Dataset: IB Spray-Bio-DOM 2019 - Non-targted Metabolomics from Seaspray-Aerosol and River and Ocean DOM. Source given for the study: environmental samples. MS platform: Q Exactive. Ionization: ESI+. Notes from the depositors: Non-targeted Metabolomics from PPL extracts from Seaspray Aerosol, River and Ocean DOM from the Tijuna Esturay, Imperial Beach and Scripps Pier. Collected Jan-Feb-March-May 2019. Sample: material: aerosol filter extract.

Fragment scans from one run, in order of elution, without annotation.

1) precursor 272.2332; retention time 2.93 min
100.112 : 48
209.165 : 26
227.176 : 100

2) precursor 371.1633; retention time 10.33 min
81.070 : 1
83.086 : 1
93.070 : 1
95.086 : 2
105.070 : 1
107.086 : 1
109.101 : 2
119.086 : 1
121.101 : 1
123.081 : 1
123.117 : 1
133.101 : 1
135.117 : 1
137.133 : 1
145.102 : 1
147.117 : 1
149.133 : 1
161.133 : 1
173.133 : 1
313.236 : 1
353.247 : 1
371.164 : 100

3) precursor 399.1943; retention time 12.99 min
83.086 : 5
101.096 : 6
123.042 : 11
199.073 : 13
209.078 : 4
347.406 : 4
358.152 : 14
399.195 : 100

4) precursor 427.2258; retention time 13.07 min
90.977 : 8
385.179 : 12
386.182 : 100
427.227 : 24

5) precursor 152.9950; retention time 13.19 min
79.997 : 7
88.004 : 15
88.952 : 21
89.002 : 86
97.010 : 5
98.007 : 35
100.014 : 25
101.011 : 11
106.963 : 5
109.020 : 3
111.020 : 7
111.968 : 100
112.018 : 48
115.964 : 4
117.960 : 23
118.968 : 5
129.979 : 44
133.975 : 3
135.970 : 13
140.976 : 9
152.995 : 11

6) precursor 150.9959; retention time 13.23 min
77.999 : 25
87.004 : 100
96.009 : 3
99.014 : 4
110.020 : 22
113.964 : 54
131.974 : 27

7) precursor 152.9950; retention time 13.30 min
79.997 : 4
88.004 : 10
88.952 : 23
89.002 : 54
95.049 : 2
97.010 : 3
98.007 : 23
100.014 : 16
101.011 : 6
106.963 : 5
109.020 : 2
111.020 : 3
111.044 : 2
111.968 : 100
112.018 : 22
115.964 : 3
117.960 : 13
118.968 : 3
129.979 : 48
135.970 : 8
140.976 : 6
152.995 : 8

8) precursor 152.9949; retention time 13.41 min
79.997 : 3
88.004 : 8
88.953 : 22
89.002 : 50
93.070 : 3
95.049 : 4
97.010 : 5
98.007 : 22
100.014 : 15
101.011 : 6
106.963 : 5
107.086 : 4
109.020 : 2
111.044 : 3
111.968 : 100
112.018 : 15
115.964 : 3
117.960 : 11
125.060 : 3
129.979 : 48
135.081 : 2
135.970 : 7
140.976 : 5
152.995 : 7
